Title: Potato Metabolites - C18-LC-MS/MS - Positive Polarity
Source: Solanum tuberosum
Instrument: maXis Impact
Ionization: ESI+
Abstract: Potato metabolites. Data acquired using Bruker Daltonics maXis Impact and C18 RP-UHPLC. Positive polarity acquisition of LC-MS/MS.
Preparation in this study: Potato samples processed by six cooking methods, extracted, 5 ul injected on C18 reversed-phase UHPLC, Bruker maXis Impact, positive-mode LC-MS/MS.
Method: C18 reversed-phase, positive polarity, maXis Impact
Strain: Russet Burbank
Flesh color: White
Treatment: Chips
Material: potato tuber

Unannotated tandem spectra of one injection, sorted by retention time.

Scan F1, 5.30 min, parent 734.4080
strong (>30%): 732.3138 731.3184 726.2919 718.2441 504.2436 477.1891 423.1693 407.2303 392.1562 383.1343 378.1642 357.1710 334.1280 331.1545 300.1304 296.1326 293.1848 284.0892 279.1314 276.1323 245.1304 222.1135 213.1598 147.0562 126.0599 120.0847 118.0879 114.1037

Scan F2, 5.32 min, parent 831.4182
strong (>30%): 831.4175
medium (5-30%): 829.4039 358.1640 293.1862 222.1141
weak (<5%): 814.3759 770.7160 740.7781 721.3879 696.3669 695.3672 667.2673 665.3567 610.3185 568.7188 531.3214 515.1874 457.2353 429.2334 359.1692 359.1159 292.1792 235.1184 223.1151 221.1307 137.0605 136.0763 121.0620

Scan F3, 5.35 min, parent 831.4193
strong (>30%): 831.4221
medium (5-30%): 829.4030 695.3598 531.3209 358.1656 294.1891 293.1856 222.1128
weak (<5%): 828.3475 823.3120 822.8453 696.3704 694.3766 662.2900 559.2421 536.2506 532.3209 513.2996 429.2380 427.2091 419.7271 407.2101 380.1699 363.1325 361.1649 359.1614 312.1586 86.0577

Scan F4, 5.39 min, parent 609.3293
strong (>30%): 609.3279 607.2752 293.1888 222.1134
medium (5-30%): 607.3041 607.2223 591.3054 567.2438 549.2646 499.2312 474.2181 451.7074 439.1901 436.1988 427.2755 378.1782 294.1917 275.1013 272.1166 248.0912 240.0980 226.0689 223.1116 218.1254 215.0856 196.1016 188.1140 165.0558

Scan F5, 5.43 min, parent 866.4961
strong (>30%): 866.4926
medium (5-30%): 864.4812
weak (<5%): 864.3501 863.8704 848.3353 803.6403 761.1696 755.2784 730.2911 703.3616 701.7963 570.7366 526.2101 507.2123 506.1760 466.2270 459.1734 371.6545 329.1494 310.1211 181.1011 149.0755 138.1112 138.0552 127.0386 107.0872 105.0741 84.0814

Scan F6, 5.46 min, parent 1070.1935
strong (>30%): 1070.1931 1051.1973 1019.4191 987.2222 957.6060 563.2211 449.1938 448.2162 448.1884 377.1585 349.1615 324.1277 209.1063 181.1124 159.0902 130.0652 110.0715 87.0777
medium (5-30%): 1068.4095 919.1422 695.3793 638.2192 333.1716 259.1055 183.1480 136.0775 129.0646 114.1050

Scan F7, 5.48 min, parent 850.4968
strong (>30%): 850.4932
weak (<5%): 848.4771 805.3115 794.3518 782.2766 767.2397 742.2910 712.3355 686.2606 645.7904 574.2354 563.2440 489.2229 474.1883 466.8166 400.1842 383.1323 290.1269 277.1503 263.1229 238.0689 224.1024 222.1109 216.1298 181.0842 164.0769 159.0893 84.0464

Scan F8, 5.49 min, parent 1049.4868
strong (>30%): 1049.4854
medium (5-30%): 1047.3988 1021.4553 941.8427 885.4717 883.4779 863.6363 846.4384 784.8035 661.3149 632.2784 600.2611 592.3699 431.3148 430.2964 429.2987 411.2883 385.2133 382.2755 318.0896 205.0949 195.0826 187.1273 147.0678 129.0526 120.0385 111.0528 108.0477

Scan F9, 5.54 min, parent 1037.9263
strong (>30%): 1037.9326 435.1641 320.1317 249.0984 221.1032 159.0919
medium (5-30%): 1035.4993 1035.4183 1019.7010 1018.9026 1012.4191 665.3140 636.2965 623.3080 475.1875 436.1729 435.2117 402.1731 309.1685 292.1448 266.1433 250.1050 235.1391 198.1093 177.0534 131.0679 130.0639 110.0715

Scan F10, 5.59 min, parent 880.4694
strong (>30%): 880.4685
medium (5-30%): 878.4503
weak (<5%): 877.4671 876.4754 850.3937 837.5012 823.6567 748.7339 717.2525 661.2728 553.7767 552.2370 433.1764 382.1870 332.1497 320.1983 299.1337 292.1135 278.1442 274.1095 258.1163 249.0969 231.1193 209.1021 156.0701 137.0610 129.0544 124.0582

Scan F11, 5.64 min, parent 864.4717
strong (>30%): 864.4713
weak (<5%): 862.4567 861.4647 861.2186 860.4516 857.2653 846.3527 741.3058 716.6176 703.6995 673.3676 532.1158 513.7022 510.6783 508.2144 485.2494 473.1996 435.1875 394.1517 365.1445 306.1147 291.1248 269.1285 255.1454 249.0948 245.1270 192.0768 159.0949

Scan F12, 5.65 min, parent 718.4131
strong (>30%): 718.4164
medium (5-30%): 716.4033 716.3156 715.2856 703.3234 658.2574 589.2764 563.2489 498.2463 480.2514 461.2518 460.1952 437.1673 380.1405 361.2611 300.1467 273.1228 264.1190 262.1114 256.1335 204.0947 189.1122 185.1114 137.0864 130.1640 124.1133 85.0279 83.0538

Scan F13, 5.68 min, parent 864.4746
strong (>30%): 864.4734 861.4202 860.4172 678.3576 222.1101
medium (5-30%): 862.4512 862.3484 861.1667 860.3268 724.2623 697.3873 591.3317 586.7954 583.6785 517.2011 486.1857 475.1310 471.1822 429.3111 352.1139 343.6548 338.1262 329.1615 293.1233 268.1068 223.1203 136.0641 127.0367

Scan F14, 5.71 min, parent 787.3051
strong (>30%): 488.1681 201.0544
medium (5-30%): 787.2990 785.4357 785.3583 785.2786 697.2957 651.2247 650.2152 632.7790 601.2205 526.7407 523.1827 489.1703 462.1784 460.1818 425.1731 368.1120 364.1183 331.1211 325.1002 297.1070 233.1472 224.0791 202.0598 164.1021 146.0815 121.0667

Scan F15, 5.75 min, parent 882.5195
strong (>30%): 882.5204
weak (<5%): 880.4058 880.3383 879.3941 874.8466 867.3826 823.3367 701.3046 612.2319 608.7340 563.2082 559.2095 464.2281 367.0859 349.1281 331.1682 321.1378 318.1531 316.1207 312.1478 286.1730 237.1033 209.1077 155.0334 121.0689 110.0854 97.0790 85.0317

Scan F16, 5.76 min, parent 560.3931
strong (>30%): 558.3776
medium (5-30%): 560.3906

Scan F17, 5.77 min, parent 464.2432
strong (>30%): 410.2230 399.1861 398.3434 391.1653 376.1932 346.1179 340.1561 335.1895 305.1274 303.1671 279.1384 252.0901 248.0936 217.0543 210.1210 209.0198 191.0179 189.1179 164.9946 163.0427 147.0967 147.0435 143.0903 135.1160 124.0404 111.0459 85.0298 84.0463

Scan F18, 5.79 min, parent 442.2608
strong (>30%): 398.3418
medium (5-30%): 400.3467 399.3447

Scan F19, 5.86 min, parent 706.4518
strong (>30%): 706.4520
weak (<5%): 704.4308

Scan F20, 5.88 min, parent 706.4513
strong (>30%): 706.4510
weak (<5%): 704.4391 704.3136 703.3073 702.3192 701.9978 622.0403 558.3182 544.2059 508.2285 499.7075 457.2287 451.3055 419.1631 395.0349 383.0891 332.1191 320.1743 314.1472 292.1099 274.1004 239.0914 194.0785 180.0633 144.0856 136.0464 106.0766 101.0467

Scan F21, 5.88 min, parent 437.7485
strong (>30%): 398.3412
medium (5-30%): 437.7472 435.2105 419.1672 402.1843 401.3635 400.3596 399.3423 396.1450 304.1333 302.1364 299.1661 252.0945 238.1116 236.0953 232.1481 228.1610 223.1188 218.1150 217.1011 195.0793 147.0692 129.0526 127.0378 126.1263 119.0579 98.0979 85.0297

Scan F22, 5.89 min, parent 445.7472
strong (>30%): 399.3428 398.3413
medium (5-30%): 445.7507 400.3462 380.1720 328.1357 302.1829 265.1479 255.1152 188.0807 164.1073 159.1001 158.0653 129.0558 117.0574 99.0440 98.0964 93.0602 86.0339 85.0304
weak (<5%): 401.3526 314.1423 262.1712 233.1475 229.0983 224.1238 201.0781 146.0650

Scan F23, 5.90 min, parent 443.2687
strong (>30%): 398.3401
medium (5-30%): 400.3549 399.3444 201.0963 85.0306
weak (<5%): 123.0490 98.0991

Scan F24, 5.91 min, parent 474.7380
strong (>30%): 399.3470 398.3414
medium (5-30%): 243.0243 227.0319 151.0132 127.0393 111.0453 98.9852
weak (<5%): 400.3435 228.1132 219.0175 201.0067 152.9936 146.0542 97.0275

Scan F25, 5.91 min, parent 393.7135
strong (>30%): 392.2029 376.1778 360.2065 341.1495 335.1623 301.1455 283.1487 280.1106 274.1329 231.1152 228.0980 226.0838 187.0818 184.0743 168.0843 164.1277 158.9447 157.0677 151.0134 149.0709 136.0711 116.0785 114.1096 98.9844 95.0832 93.0709 86.0616 84.0463

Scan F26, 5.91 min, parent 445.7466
strong (>30%): 398.3389
medium (5-30%): 445.7431 444.2431 444.1985 404.2166 401.1722 399.3459 380.3271 338.1849 317.2034 317.1291 301.1693 291.1500 280.1006 275.1379 266.1056 264.1405 234.1530 232.1239 204.1007 197.1140 196.0948 136.0387 135.0964 127.0395 109.0648 98.0945 81.0726

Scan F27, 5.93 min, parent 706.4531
strong (>30%): 706.4525
weak (<5%): 706.6028 706.3689 706.3123

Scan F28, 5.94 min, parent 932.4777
strong (>30%): 932.4788
medium (5-30%): 928.6593 841.3377 786.4111 707.4680 706.4468 312.1271 138.0965
weak (<5%): 928.9926 923.0811 914.4581 908.6395 852.5212 742.2819 665.1592 655.1971 654.1847 653.8542 627.1502 560.3897 551.2142 520.5396 471.2146 249.1095 221.1074 177.0561 159.0912 111.0402

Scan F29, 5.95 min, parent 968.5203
strong (>30%): 968.5195
medium (5-30%): 966.5478 966.5096 965.5291 964.5685 958.3407 866.2615 789.2767 750.2665 678.2379 674.7574 667.2429 535.1805 496.9647 466.1636 464.1867 413.3017 281.1254 268.0895 243.0399 239.0991 210.1154 210.0894 182.0862 170.1581 165.0665 163.0342 136.0827

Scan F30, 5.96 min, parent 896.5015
strong (>30%): 896.5009
weak (<5%): 894.4514 893.5123 892.3783 878.4594 833.3520 809.2916 742.9811 717.6521 696.5933 648.8560 630.7458 574.7405 570.7766 525.2639 488.1569 426.1658 418.0964 402.1448 401.1008 298.1630 262.1360 258.1041 247.1427 205.1019 128.0496 120.0861 98.0453
